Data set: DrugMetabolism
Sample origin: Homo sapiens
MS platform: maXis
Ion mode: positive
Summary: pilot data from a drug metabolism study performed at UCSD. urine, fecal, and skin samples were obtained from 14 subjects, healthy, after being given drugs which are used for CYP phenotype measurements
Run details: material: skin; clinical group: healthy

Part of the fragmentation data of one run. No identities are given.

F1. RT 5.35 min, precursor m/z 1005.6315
strong (>30%): 1005.632
weak (<5%): 309.281 310.277 1001.680 1002.679

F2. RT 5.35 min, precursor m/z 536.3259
strong (>30%): 536.325
medium (5-30%): 309.277
weak (<5%): 89.054 95.077 117.090 125.098 133.081 177.114 217.140 232.007 237.136 261.216 263.153 281.052 309.227 310.284 311.273 311.296 391.192 395.182 510.953 525.352 533.318 533.387 533.820 534.375 534.821

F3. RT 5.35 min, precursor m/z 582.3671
strong (>30%): 582.366
medium (5-30%): 309.278 580.349 580.847
weak (<5%): 89.057 123.113 131.068 144.075 166.089 177.111 188.100 254.145 265.257 310.279 311.297 349.252 393.366 443.263 514.307 550.872 568.200 569.831 572.383 578.851 579.101 579.385 579.883

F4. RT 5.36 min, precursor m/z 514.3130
strong (>30%): 514.312
medium (5-30%): 309.278
weak (<5%): 89.053 133.087 142.940 155.104 177.108 221.151 310.284 338.250 373.729 485.333 495.451 511.344 511.837 512.357

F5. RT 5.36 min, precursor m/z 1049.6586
strong (>30%): 1049.658
weak (<5%): 83.081 89.054 155.074 155.101 265.161 309.283 310.283 311.309 312.293 337.105 348.249 413.352 496.306 504.792 521.795 555.338 565.285 577.338 615.219 778.134 878.487 961.540 961.603 967.966 1028.691 1038.987 1044.695 1045.653 1045.705 1046.139 1046.559 1046.691 1047.555 1047.660 1047.701

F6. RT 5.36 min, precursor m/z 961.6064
strong (>30%): 961.606
weak (<5%): 309.280 310.285 957.658 958.650

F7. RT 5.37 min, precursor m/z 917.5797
strong (>30%): 917.580
weak (<5%): 309.280 913.622 914.631 915.636

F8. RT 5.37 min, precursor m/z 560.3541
strong (>30%): 560.353
medium (5-30%): 309.282 558.335 558.838
weak (<5%): 85.097 89.054 133.086 155.100 166.088 191.106 210.123 235.134 265.146 283.266 293.173 310.287 311.293 372.838 402.100 463.321 478.317 515.692 539.393 549.860 557.348 557.459 557.874 558.666

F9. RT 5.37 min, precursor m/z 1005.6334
strong (>30%): 1005.632
weak (<5%): 309.279 310.284 772.369 917.583 918.580 985.635 1001.679 1002.685 1002.764 1003.645

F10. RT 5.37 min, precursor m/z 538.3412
strong (>30%): 538.340
medium (5-30%): 309.278 536.322
weak (<5%): 133.085 188.099 232.128 254.146 265.255 310.279 357.065 395.236 395.734 535.318 535.364 536.403 536.608 536.824

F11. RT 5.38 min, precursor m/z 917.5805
strong (>30%): 917.580
weak (<5%): 309.277 913.631 914.635

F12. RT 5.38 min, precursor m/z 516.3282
strong (>30%): 516.328
medium (5-30%): 309.283
weak (<5%): 89.055 232.126 265.249 309.200 310.284 513.339 514.313 514.657 514.818
